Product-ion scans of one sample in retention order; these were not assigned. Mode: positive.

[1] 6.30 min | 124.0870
100.0341 0.09
124.0867 1.00

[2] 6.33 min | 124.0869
113.9676 0.04
124.0867 1.00

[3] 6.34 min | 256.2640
80.9489 0.12
82.9451 0.04
84.9562 0.05
111.1162 0.07
122.0715 0.05
132.9863 0.05
133.0847 0.06
167.0295 0.14
167.1474 0.07
169.0569 0.06
186.1851 0.08
195.0162 0.05
197.1404 0.05
212.9951 0.10
214.9878 0.07
223.0474 0.05
231.9751 0.09
235.0604 0.06
237.0389 0.06
237.1411 0.05
245.8697 0.10
256.2670 1.00

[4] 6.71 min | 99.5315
76.9332 0.19
87.0036 0.45
88.0240 0.28
96.0064 0.50
97.0104 0.22
97.0312 1.00

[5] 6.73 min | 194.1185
89.0643 0.08
133.0885 0.10
135.0456 0.17
136.0475 0.14
149.1609 0.09
164.9854 0.07
169.9518 0.06
170.9073 0.09
170.9549 0.10
171.9527 0.12
175.0872 0.09
194.1198 1.00

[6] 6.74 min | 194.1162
82.9465 0.09
103.0479 0.11
131.0015 0.12
133.0920 0.14
135.0438 0.18
143.9762 0.10
149.0079 0.18
153.1379 0.04
157.9947 0.11
166.9537 0.09
167.0943 0.11
168.9901 0.11
170.9530 0.10
176.0840 0.09
188.0383 0.08
188.9609 0.08
194.1138 1.00

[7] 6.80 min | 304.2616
95.0860 0.07
104.9911 0.04
111.1158 0.09
134.0955 0.07
140.1115 0.07
158.9648 0.05
161.1300 0.07
185.0491 0.08
200.8595 0.05
208.9537 0.04
210.0545 0.03
244.9670 0.04
286.0999 0.07
287.2004 0.05
302.0268 0.03
302.2286 0.06
302.3112 0.06
304.2578 1.00

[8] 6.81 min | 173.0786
130.0631 0.02
131.9312 0.02
149.9375 0.05
150.0153 0.03
150.8968 0.02
155.9712 0.05
173.0786 1.00

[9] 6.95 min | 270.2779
95.0829 0.07
102.0929 0.04
108.0440 0.07
131.0003 0.10
165.1582 0.03
167.1477 0.07
168.9777 0.04
186.9470 0.05
194.9963 0.10
203.0544 0.02
210.8578 0.04
230.9758 0.06
233.0515 0.04
235.9213 0.06
248.0218 0.07
251.0539 0.06
259.2071 0.10
270.2786 1.00

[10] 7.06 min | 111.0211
87.0053 1.00
88.0231 0.22
93.0203 0.15
96.0095 0.51
97.0088 0.39
99.0116 0.08
106.0152 0.36
108.8733 0.05
111.0229 0.11

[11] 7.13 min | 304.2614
86.0865 0.05
171.1182 0.04
175.1498 0.04
185.1279 0.05
191.1704 0.06
206.8173 0.04
210.9052 0.05
212.9535 0.05
223.1236 0.06
224.9935 0.07
239.1030 0.04
262.9952 0.03
269.1169 0.06
276.8832 0.04
287.1537 0.03
298.8814 0.05
299.6755 0.09
302.2163 0.04
304.2577 1.00

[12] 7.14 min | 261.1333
95.0856 0.08
146.0612 0.06
149.0166 0.18
168.9599 0.06
168.9834 0.07
186.0710 0.06
198.1186 0.09
203.1193 0.06
207.1283 0.09
245.0716 0.11
261.1297 1.00

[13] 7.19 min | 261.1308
114.9524 0.13
130.9993 0.10
135.0019 0.09
190.1684 0.09
207.1280 0.08
210.0054 0.10
215.0181 0.05
223.0506 0.13
226.9911 0.07
242.0501 0.05
243.1764 0.07
244.1098 0.10
251.0732 0.08
254.8806 0.08
255.0910 0.11
259.1190 0.08
261.1338 1.00

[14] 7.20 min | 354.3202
77.0068 0.12
90.9766 0.17
113.0838 0.11
117.0578 0.14
126.0537 0.17
131.0880 0.28
147.0748 0.11
198.8943 0.09
209.0679 0.11
214.0832 0.10
216.9202 0.11
264.8935 0.09
268.8750 0.19
286.9632 0.10
288.9295 0.11
294.9361 0.19
298.8746 0.10
307.0056 0.10
309.2039 0.08
313.2925 0.11
314.2881 0.11
325.1010 0.09
331.3046 0.67
333.3107 0.11
334.8302 0.09
337.2082 0.09
341.6701 0.08
344.1822 0.14
349.3344 0.18
350.3235 0.09
354.3179 1.00

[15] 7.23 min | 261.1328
80.9464 0.08
131.0034 0.10
132.9854 0.10
134.0703 0.07
181.9508 0.12
184.9879 0.09
186.9887 0.17
204.9982 0.10
208.9812 0.09
215.1066 0.10
219.0153 0.11
222.1234 0.19
223.0454 0.09
227.0567 0.09
228.1510 0.13
241.9415 0.09
242.0630 0.11
251.0824 0.07
259.1121 0.05
261.1329 1.00

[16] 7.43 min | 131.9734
86.0961 0.47
90.0115 0.10
97.0113 0.25
98.0004 0.29
99.0033 0.28
106.0150 0.57
107.0239 0.22
109.0164 0.28
111.0202 1.00
112.0138 0.18
120.0257 0.38
131.9741 0.45

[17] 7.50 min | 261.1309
204.0928 0.04
223.0425 0.05
224.0252 0.14
227.0592 0.06
261.1320 1.00

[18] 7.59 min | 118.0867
98.9715 0.04
118.0862 1.00

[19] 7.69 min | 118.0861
116.9744 0.14
117.9735 0.07
118.0871 1.00
118.1201 0.07

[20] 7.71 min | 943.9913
80.9489 0.14
268.2326 0.11
332.9802 0.10
358.8575 0.09
367.1117 0.14
465.7208 0.09
479.2481 0.09
479.3604 0.10
485.2080 0.11
513.2169 0.10
543.5997 0.11
557.8665 0.10
599.2873 0.10
627.9507 0.09
673.4140 0.09
693.3687 0.15
695.9089 0.11
706.4987 0.09
711.7654 0.16
713.3856 0.10
730.2929 0.13
768.6340 0.10
782.3600 0.14
819.3997 0.15
819.7836 0.11
823.4740 0.09
852.2746 0.15
853.1542 0.10
882.5566 0.17
896.9939 0.11
930.8245 0.10
931.0676 0.10
940.1367 0.10
940.6529 0.10
942.0372 0.13
943.9920 1.00

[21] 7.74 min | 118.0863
76.9329 0.06
118.0881 1.00

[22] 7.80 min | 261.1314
80.9512 0.09
134.0709 0.10
147.1158 0.10
163.1386 0.13
176.0215 0.07
178.9747 0.10
192.9433 0.08
212.9928 0.12
223.9395 0.07
255.1453 0.14
261.1347 1.00

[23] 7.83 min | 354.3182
75.0295 0.28
95.0186 0.13
99.0619 0.29
103.0571 0.12
105.0401 0.16
107.0523 0.25
113.0747 0.06
130.0514 0.15
131.0873 0.16
133.9770 0.06
145.1045 0.14
147.0666 0.13
152.1487 0.10
161.1000 0.33
201.1666 0.14
212.9357 0.10
226.9313 0.10
238.0684 0.07
249.0429 0.06
268.8113 0.10
276.2021 0.10
278.0291 0.21
288.8189 0.10
296.1474 0.17
330.9048 0.10
331.3030 0.51
332.3063 0.30
333.3154 0.11
334.8852 0.10
335.2245 0.10
337.9451 0.13
349.3326 0.18
354.3224 1.00

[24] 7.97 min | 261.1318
162.0566 0.09
199.0591 0.11
205.0440 0.08
259.1176 0.05
261.1292 1.00

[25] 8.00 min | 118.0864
116.9692 0.10
117.9848 0.10
118.0605 0.07
118.0867 1.00

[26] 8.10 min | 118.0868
116.9738 0.07
118.0860 1.00

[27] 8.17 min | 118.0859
98.0077 0.06
118.0862 1.00

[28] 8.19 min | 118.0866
98.0179 0.11
118.0858 1.00

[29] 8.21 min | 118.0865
116.9707 0.22
117.9628 0.15
118.0854 1.00

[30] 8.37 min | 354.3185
77.0043 0.06
85.0463 0.10
95.0178 0.06
99.0619 0.12
100.9805 0.04
117.0680 0.06
118.0762 0.05
129.0742 0.05
131.0953 0.15
132.0894 0.06
132.9890 0.06
145.0945 0.06
149.0976 0.07
155.1718 0.08
164.9201 0.04
167.0316 0.05
173.0925 0.08
184.9527 0.05
190.0061 0.06
193.1980 0.05
200.8667 0.05
204.0811 0.06
230.1403 0.07
282.0610 0.03
302.1946 0.10
311.2822 0.05
314.3003 0.11
331.2570 0.06
331.3026 0.75
332.2610 0.07
332.3059 0.26
333.2738 0.05
349.3139 0.07
354.3205 1.00

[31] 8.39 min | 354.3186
75.0230 0.06
77.0089 0.04
83.0841 0.06
93.0412 0.05
107.0493 0.04
113.0799 0.05
121.0690 0.05
131.0878 0.04
140.9703 0.07
141.0007 0.05
147.0893 0.07
150.0593 0.07
162.9095 0.05
163.1165 0.04
240.9202 0.05
272.1564 0.05
295.2738 0.10
297.1466 0.05
304.1875 0.04
308.9045 0.04
313.1767 0.04
313.2385 0.03
313.2930 0.11
314.3013 0.05
318.0717 0.05
323.1825 0.07
330.8201 0.05
331.3106 0.30
332.3038 0.09
333.2739 0.05
333.3286 0.10
347.8062 0.05
349.2845 0.05
349.3165 0.14
352.2001 0.06
354.3187 1.00

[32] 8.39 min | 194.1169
89.0529 0.09
116.9686 0.10
133.0840 0.18
135.0424 0.35
135.0910 0.08
151.0989 0.10
153.0083 0.10
194.1146 1.00

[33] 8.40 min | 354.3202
75.0266 0.07
80.9479 0.11
82.9432 0.10
86.0420 0.07
95.0166 0.19
99.0619 0.11
104.0104 0.12
111.1153 0.07
113.0260 0.18
117.0753 0.22
118.0786 0.07
127.0936 0.08
129.0753 0.08
131.0915 0.09
132.0894 0.09
141.1644 0.07
164.9119 0.10
181.1931 0.08
195.1328 0.07
225.2120 0.06
252.2771 0.08
279.0225 0.06
288.8186 0.08
295.2635 0.07
299.0941 0.06
306.2114 0.10
313.2977 0.10
331.3055 0.79
331.3488 0.10
331.6836 0.07
332.2809 0.13
332.3089 0.32
349.3176 0.10
351.1856 0.09
351.3251 0.08
354.3159 1.00

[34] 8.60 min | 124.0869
122.0276 0.04
124.0868 1.00

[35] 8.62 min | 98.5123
87.9910 0.77
97.0107 1.00

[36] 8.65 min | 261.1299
80.9449 0.05
85.1012 0.08
155.9684 0.15
161.1299 0.09
167.9862 0.09
169.0478 0.10
178.0979 0.05
184.8887 0.08
196.0022 0.06
203.1317 0.10
204.0039 0.09
218.8462 0.07
220.8675 0.10
244.1274 0.08
249.9100 0.09
261.1324 1.00

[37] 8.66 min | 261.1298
149.0144 0.08
196.9734 0.07
215.9725 0.06
245.0625 0.06
245.2275 0.07
251.9071 0.05
261.1302 1.00

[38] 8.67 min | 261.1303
80.9471 0.06
111.0554 0.06
177.0166 0.07
194.0108 0.07
199.0613 0.08
217.1469 0.07
221.1669 0.04
261.1321 1.00

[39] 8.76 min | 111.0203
87.0053 0.39
88.0057 0.72
88.0235 0.17
94.0258 0.16
96.0126 0.41
97.0046 0.60
98.0116 0.48
99.0121 0.17
100.0087 0.19
100.9994 0.16
105.0147 0.19
106.0142 1.00
108.0170 0.19
108.8774 0.15
108.9397 0.16
109.0198 0.83
109.1040 0.16

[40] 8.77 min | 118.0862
93.9445 0.04
118.0866 1.00

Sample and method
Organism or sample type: Mus musculus
Instrument: maXis
Health: autism spectrum disorder model
Title: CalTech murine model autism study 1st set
